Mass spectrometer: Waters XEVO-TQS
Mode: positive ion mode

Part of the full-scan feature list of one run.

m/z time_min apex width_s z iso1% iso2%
100.124 1.31 8.6e6 51 - - -
205.403 1.31 8.2e6 8 - - -
205.083 1.31 7.5e6 12 - - -
83.986 1.31 6.9e6 37 - - -
188.562 1.31 6.8e6 8 - - -
224.293 1.31 6.8e6 29 - - -
204.891 1.31 6.6e6 12 - - -
74.379 1.31 6.5e6 10 - - -
227.239 1.31 6.4e6 18 - - -
224.421 1.31 6.4e6 29 - - -
102.430 1.31 6.4e6 16 - - -
74.251 1.31 6.3e6 20 - - -
99.740 1.31 6.1e6 31 - - -
178.252 1.31 6.1e6 31 - - -
145.657 1.31 5.9e6 8 - - -
223.909 1.31 5.7e6 59 - - -
171.080 1.31 5.5e6 63 - - -
227.303 1.31 5.3e6 24 - - -
143.095 1.31 5.2e6 27 - - -
161.410 1.31 5.1e6 27 - - -
171.144 1.31 5.0e6 59 - - -
133.873 1.31 4.8e6 22 - - -
155.583 1.31 4.8e6 20 - - -
134.002 1.31 4.5e6 20 - - -
73.675 1.31 4.5e6 29 - - -
133.809 1.31 4.5e6 18 - - -
99.612 1.31 4.4e6 137 - - -
133.938 1.31 4.2e6 27 - - -
227.495 1.31 4.0e6 12 - - -
141.942 1.31 3.8e6 18 - - -
223.653 1.31 3.6e6 14 - - -
177.099 1.31 3.6e6 49 - - -
189.138 1.31 3.4e6 12 - - -
131.120 1.34 1.3e7 57 - - -
130.928 1.34 1.3e7 80 - - -
130.800 1.34 1.2e7 69 - - -
130.736 1.34 1.2e7 65 - - -
131.376 1.34 1.2e7 20 - - -
87.188 1.34 8.8e6 51 - - -
130.608 1.34 8.6e6 75 - - -
86.996 1.34 8.2e6 49 - - -
84.178 1.34 8.1e6 37 - - -
86.868 1.34 8.1e6 16 - - -
86.932 1.34 8.1e6 45 - - -
87.252 1.34 8.1e6 20 - - -
87.124 1.34 8.0e6 16 - - -
102.110 1.34 7.8e6 49 - - -
87.380 1.34 7.5e6 14 - - -
102.302 1.34 7.3e6 43 - - -
86.676 1.34 7.3e6 31 - - -
100.380 1.34 6.9e6 12 - - -
99.932 1.34 6.9e6 51 - - -
100.316 1.34 6.7e6 45 - - -
86.740 1.34 6.7e6 49 - - -
87.316 1.34 6.7e6 37 - - -
83.858 1.34 6.1e6 43 - - -
171.208 1.34 6.0e6 39 - - -
88.149 1.34 5.6e6 16 - - -
170.823 1.34 5.3e6 49 - - -
84.306 1.34 5.0e6 14 - - -
171.272 1.34 5.0e6 90 - - -
144.248 1.34 5.0e6 10 - - -
178.508 1.34 4.9e6 8 - - -
84.242 1.34 4.9e6 14 - - -
142.967 1.34 4.8e6 24 - - -
85.075 1.34 4.7e6 14 - - -
156.415 1.34 4.7e6 14 - - -
143.287 1.34 4.6e6 31 - - -
126.125 1.34 4.6e6 33 - - -
171.336 1.34 4.5e6 31 - - -
148.987 1.34 4.4e6 22 - - -
160.642 1.34 4.4e6 18 - - -
161.474 1.34 4.2e6 12 - - -
126.317 1.34 4.1e6 12 - - -
84.370 1.34 4.1e6 16 - - -
101.149 1.34 4.1e6 22 - - -
113.381 1.34 4.0e6 18 - - -
148.026 1.34 4.0e6 12 - - -
112.932 1.34 3.9e6 31 - - -
88.020 1.34 3.9e6 33 - - -
110.563 1.34 3.9e6 20 - - -
132.337 1.34 3.3e6 18 - - -
111.203 1.38 1.3e7 14 - - -
111.139 1.38 1.1e7 37 - - -
110.883 1.38 1.0e7 16 - - -
111.011 1.38 1.0e7 14 - - -
111.267 1.38 1.0e7 27 - - -
111.396 1.38 9.2e6 18 - - -
111.331 1.38 8.7e6 18 - - -
111.460 1.38 8.4e6 10 - - -
100.252 1.38 7.9e6 53 - - -
110.819 1.38 7.7e6 35 - - -
110.755 1.38 7.1e6 24 - - -
110.947 1.38 7.0e6 57 - - -
110.691 1.38 6.5e6 33 - - -
160.706 1.38 6.1e6 12 - - -
110.627 1.38 5.9e6 22 - - -
135.987 1.38 5.7e6 12 - - -
171.016 1.38 5.6e6 65 - - -
171.400 1.38 5.5e6 39 - - -
108.834 1.38 5.3e6 22 - - -
113.957 1.38 5.1e6 29 - - -
194.837 1.38 5.0e6 18 - - -
142.839 1.38 5.0e6 33 - - -
113.189 1.38 4.9e6 33 - - -
112.997 1.38 4.5e6 18 - - -
108.898 1.38 3.9e6 29 - - -
195.477 1.38 3.7e6 10 - - -
250.291 1.41 7.1e7 6 - - -
250.034 1.41 6.6e7 8 - - -
249.970 1.41 6.4e7 10 - - -
250.098 1.41 6.1e7 8 - - -
250.355 1.41 5.9e7 8 - - -
250.162 1.41 5.6e7 8 - - -
249.906 1.41 5.5e7 8 - - -
249.778 1.41 5.4e7 8 - - -
250.227 1.41 5.4e7 8 - - -
249.842 1.41 5.2e7 8 - - -
249.714 1.41 5.2e7 8 - - -
250.419 1.41 5.0e7 8 - - -
250.483 1.41 4.8e7 6 - - -
249.650 1.41 4.2e7 6 - - -
250.547 1.41 3.9e7 6 - - -
249.586 1.41 2.9e7 6 - - -
250.675 1.41 1.6e7 6 - - -
224.485 1.41 6.2e6 27 - - -
224.037 1.41 5.8e6 37 - - -
195.221 1.41 5.0e6 22 - - -
109.090 1.44 5.8e6 35 - - -
194.965 1.44 5.2e6 22 - - -
195.093 1.44 5.1e6 29 - - -
109.346 1.44 4.7e6 14 - - -
195.285 1.44 4.4e6 24 - - -
109.026 1.48 4.4e6 31 - - -
103.967 1.48 3.2e6 10 - - -
344.479 1.48 2.9e6 10 - - -
239.021 1.51 8.4e6 10 - - -
238.829 1.51 7.7e6 14 - - -
238.957 1.51 7.5e6 8 - - -
239.213 1.51 7.2e6 8 - - -
239.405 1.51 6.8e6 14 - - -
239.341 1.51 6.2e6 10 - - -
239.277 1.51 6.1e6 10 - - -
238.765 1.51 6.1e6 8 - - -
239.085 1.51 5.7e6 16 - - -
238.893 1.51 5.3e6 16 - - -
218.402 1.51 4.2e6 8 - - -
218.018 1.51 4.2e6 10 - - -
218.082 1.51 3.9e6 10 - - -
295.369 1.51 3.4e6 16 - - -
382.256 1.58 1.4e7 6 - - -
382.064 1.58 1.4e7 6 - - -
382.000 1.58 1.3e7 8 - - -
382.128 1.58 1.2e7 8 - - -
381.936 1.58 1.1e7 6 - - -
382.192 1.58 1.1e7 6 - - -
381.744 1.58 1.1e7 6 - - -
381.872 1.58 1.0e7 6 - - -
381.808 1.58 9.9e6 8 - - -
344.159 1.58 4.2e6 14 - - -
114.213 1.58 3.9e6 41 - - -
344.031 1.58 3.6e6 14 - - -
227.303 1.61 1.6e7 12 - - -
226.790 1.61 1.4e7 12 - - -
109.154 1.61 7.0e6 20 - - -
109.282 1.61 6.4e6 31 - - -
109.218 1.61 6.2e6 39 - - -
109.410 1.61 6.0e6 10 - - -
108.962 1.61 4.9e6 20 - - -
108.706 1.61 4.8e6 14 - - -
176.971 1.61 3.8e6 29 - - -
176.907 1.61 3.8e6 12 - - -
227.110 1.65 1.6e7 10 - - -
227.046 1.65 1.5e7 12 - - -
226.918 1.65 1.4e7 10 - - -
227.367 1.65 1.3e7 14 - - -
227.175 1.65 1.3e7 14 - - -
227.239 1.65 1.3e7 14 - - -
227.431 1.65 1.2e7 12 - - -
226.982 1.65 1.2e7 12 - - -
227.495 1.65 1.1e7 10 - - -
226.726 1.65 9.9e6 16 - - -
226.854 1.65 9.8e6 20 - - -
227.559 1.65 9.4e6 10 - - -
206.876 1.65 7.3e6 39 - - -
207.196 1.65 7.1e6 35 - - -
293.128 1.65 5.0e6 43 - - -
170.951 1.65 4.5e6 35 - - -
222.180 1.65 3.5e6 35 - - -
177.227 1.65 2.9e6 18 - - -
283.203 1.68 1.2e7 10 - - -
282.947 1.68 1.2e7 16 - - -
283.011 1.68 1.1e7 12 - - -
283.267 1.68 1.0e7 10 - - -
282.883 1.68 9.1e6 8 - - -
283.139 1.68 9.0e6 10 - - -
283.459 1.68 8.7e6 14 - - -
283.075 1.68 8.4e6 12 - - -
282.819 1.68 8.2e6 16 - - -
207.068 1.68 7.9e6 43 - - -
207.260 1.68 7.5e6 37 - - -
207.324 1.68 7.0e6 31 - - -
207.452 1.68 7.0e6 22 - - -
207.132 1.68 6.6e6 39 - - -
100.445 1.68 5.4e6 8 - - -
206.619 1.68 4.7e6 37 - - -
123.435 1.68 4.0e6 10 - - -
121.450 1.68 3.6e6 29 - - -
174.153 1.68 3.4e6 20 - - -
182.286 1.68 3.3e6 16 - - -
148.666 1.68 3.2e6 24 - - -
144.120 1.72 6.2e6 12 - - -
178.636 1.72 5.4e6 24 - - -
237.100 1.72 4.8e6 84 - - -
114.021 1.72 4.6e6 27 - - -
293.576 1.72 3.7e6 14 - - -
222.116 1.72 3.6e6 14 - - -
130.479 1.72 3.5e6 18 - - -
182.222 1.72 3.4e6 20 - - -
174.089 1.72 3.2e6 16 - - -
388.274 1.75 8.2e6 16 - - -
195.093 1.75 8.1e6 6 - - -
195.157 1.75 7.8e6 39 - - -
207.388 1.75 6.5e6 37 - - -
195.285 1.75 6.1e6 8 - - -
195.029 1.75 5.9e6 20 - - -
194.837 1.75 5.8e6 14 - - -
194.965 1.75 5.4e6 29 - - -
178.508 1.75 4.8e6 35 - - -
194.709 1.75 4.6e6 16 - - -
294.729 1.75 4.5e6 67 - - -
388.018 1.75 4.3e6 10 - - -
388.210 1.75 3.9e6 12 - - -
293.512 1.75 3.8e6 18 - - -
117.800 1.75 3.3e6 16 - - -
87.892 1.75 3.2e6 16 - - -
298.058 1.78 2.5e7 10 - - -
297.930 1.78 2.3e7 6 - - -
297.866 1.78 2.3e7 6 - - -
298.122 1.78 2.3e7 6 - - -
298.314 1.78 2.2e7 6 - - -
297.994 1.78 2.2e7 6 - - -
298.186 1.78 2.1e7 6 - - -
298.442 1.78 2.1e7 6 - - -
298.506 1.78 2.1e7 8 - - -
298.378 1.78 2.0e7 8 - - -
298.250 1.78 1.9e7 10 - - -
297.802 1.78 1.8e7 8 - - -
297.738 1.78 1.6e7 6 - - -
297.674 1.78 1.4e7 10 - - -
298.570 1.78 1.3e7 6 - - -
297.610 1.78 1.3e7 10 - - -
207.004 1.78 7.3e6 37 - - -
178.956 1.78 5.5e6 27 - - -
388.658 1.78 4.4e6 10 - - -
194.901 1.78 4.3e6 35 - - -
161.090 1.78 4.3e6 22 - - -
170.887 1.78 3.7e6 47 - - -
280.706 1.78 3.6e6 27 - - -
193.941 1.78 3.3e6 22 - - -
280.834 1.78 3.1e6 27 - - -
344.223 1.82 1.3e7 6 - - -
344.479 1.82 1.2e7 6 - - -
343.967 1.82 1.1e7 10 - - -
344.095 1.82 1.1e7 12 - - -
344.287 1.82 1.1e7 8 - - -
344.415 1.82 1.1e7 10 - - -
344.607 1.82 8.8e6 18 - - -
344.671 1.82 8.5e6 16 - - -
327.192 1.82 8.4e6 10 - - -
326.936 1.82 8.2e6 14 - - -
327.256 1.82 8.2e6 10 - - -
327.128 1.82 7.6e6 12 - - -
326.743 1.82 7.4e6 27 - - -
327.000 1.82 7.4e6 18 - - -
327.320 1.82 7.4e6 12 - - -
326.871 1.82 6.9e6 14 - - -
294.857 1.82 6.5e6 59 - - -
326.807 1.82 5.9e6 14 - - -
192.083 1.82 4.6e6 22 - - -
275.071 1.85 4.7e7 10 - - -
274.943 1.85 4.6e7 8 - - -
275.135 1.85 4.5e7 12 - - -
275.199 1.85 4.2e7 10 - - -
275.007 1.85 4.0e7 6 - - -
275.327 1.85 4.0e7 8 - - -
275.263 1.85 4.0e7 6 - - -
274.879 1.85 3.9e7 6 - - -
274.815 1.85 3.7e7 10 - - -
275.391 1.85 3.6e7 10 - - -
275.455 1.85 3.3e7 6 - - -
274.751 1.85 3.0e7 8 - - -
274.687 1.85 2.7e7 6 - - -
275.519 1.85 2.7e7 8 - - -
275.583 1.85 1.7e7 10 - - -
189.778 1.85 6.9e6 8 - - -
188.305 1.85 6.9e6 16 - - -
295.049 1.85 6.2e6 71 - - -
187.729 1.85 6.2e6 27 - - -
103.839 1.85 6.0e6 31 - - -
191.827 1.85 3.2e6 16 - - -
190.034 1.89 7.3e6 12 - - -
432.004 1.89 7.2e6 10 - - -
190.162 1.89 6.6e6 12 - - -
189.970 1.89 6.6e6 10 - - -
190.355 1.89 6.2e6 8 - - -
190.290 1.89 6.1e6 14 - - -
187.665 1.89 5.8e6 24 - - -
294.792 1.89 5.3e6 194 - - -
188.369 1.89 5.0e6 18 - - -
187.601 1.89 5.0e6 10 - - -
103.775 1.89 4.8e6 24 - - -
103.711 1.89 4.6e6 22 - - -
104.159 1.89 4.5e6 24 - - -
189.906 1.89 4.2e6 8 - - -
179.020 1.89 4.1e6 18 - - -
188.433 1.89 3.7e6 8 - - -
292.615 1.89 3.6e6 14 - - -
294.600 1.89 3.6e6 27 - - -
179.084 1.89 3.6e6 29 - - -
281.154 1.89 3.5e6 29 - - -
149.371 1.89 3.3e6 27 - - -
189.842 1.92 8.7e6 12 - - -
190.098 1.92 7.2e6 12 - - -
236.972 1.92 7.0e6 27 - - -
190.226 1.92 6.9e6 12 - - -
237.484 1.92 6.7e6 90 - - -
104.031 1.92 6.3e6 33 - - -
476.373 1.92 5.9e6 8 - - -
236.780 1.92 5.8e6 33 - - -
236.716 1.92 5.8e6 29 - - -
236.908 1.92 5.7e6 49 - - -
104.095 1.92 5.6e6 63 - - -
178.572 1.92 5.3e6 37 - - -
237.228 1.92 5.2e6 86 - - -
237.164 1.92 5.1e6 22 - - -
192.019 1.92 4.7e6 22 - - -
237.292 1.92 4.4e6 45 - - -
236.587 1.92 4.2e6 86 - - -
236.651 1.92 4.2e6 90 - - -
191.955 1.92 4.1e6 16 - - -
189.714 1.92 3.9e6 8 - - -
192.340 1.92 3.7e6 22 - - -
193.812 1.92 3.6e6 22 - - -
222.052 1.92 2.6e6 12 - - -
388.146 1.95 2.2e7 12 - - -
388.082 1.95 2.1e7 8 - - -
387.890 1.95 1.6e7 8 - - -
237.548 1.95 8.1e6 82 - - -
476.501 1.95 6.6e6 10 - - -
237.420 1.95 6.1e6 92 - - -
237.036 1.95 5.4e6 67 - - -
103.967 1.95 5.2e6 35 - - -
237.356 1.95 4.5e6 98 - - -
236.844 1.95 4.1e6 112 - - -
192.212 1.95 3.2e6 22 - - -
148.538 1.95 3.1e6 12 - - -
476.117 1.99 8.4e6 10 - - -
475.797 1.99 5.8e6 10 - - -
476.629 1.99 4.4e6 12 - - -
103.903 2.02 5.2e6 27 - - -
381.680 2.02 4.9e6 39 - - -
382.000 2.02 4.0e6 47 - - -
381.936 2.02 3.8e6 35 - - -
382.192 2.02 3.7e6 33 - - -
281.282 2.02 3.3e6 16 - - -
222.116 2.02 3.2e6 31 - - -
224.421 2.02 3.2e6 18 - - -
144.440 2.06 1.3e8 84 - - -
194.197 2.06 3.5e6 31 - - -
432.324 2.09 1.5e7 10 - - -
432.260 2.09 1.5e7 6 - - -
432.132 2.09 1.3e7 6 - - -
432.068 2.09 1.1e7 8 - - -
432.388 2.09 1.1e7 12 - - -
432.196 2.09 1.0e7 8 - - -
432.516 2.09 8.2e6 22 - - -
431.812 2.09 7.1e6 20 - - -
520.357 2.09 7.0e6 10 - - -
519.845 2.09 4.7e6 8 - - -
520.613 2.09 4.7e6 10 - - -
520.677 2.09 4.4e6 12 - - -
238.893 2.09 3.7e6 12 - - -
234.731 2.09 3.6e6 24 - - -
221.988 2.09 3.3e6 18 - - -
223.140 2.09 3.2e6 20 - - -
295.497 2.09 3.1e6 16 - - -
520.805 2.09 2.8e6 8 - - -
233.450 2.12 2.2e7 71 - - -
233.386 2.12 1.4e7 71 - - -
235.307 2.12 6.1e6 73 - - -
564.340 2.12 4.7e6 10 - - -
382.320 2.12 4.0e6 24 - - -
382.256 2.12 3.9e6 24 - - -
564.660 2.12 3.1e6 12 - - -
146.681 2.16 1.3e8 84 - - -
233.578 2.16 2.7e7 94 - - -
233.514 2.16 2.2e7 71 - - -
225.254 2.16 1.3e7 8 - - -
224.997 2.16 1.3e7 10 - - -
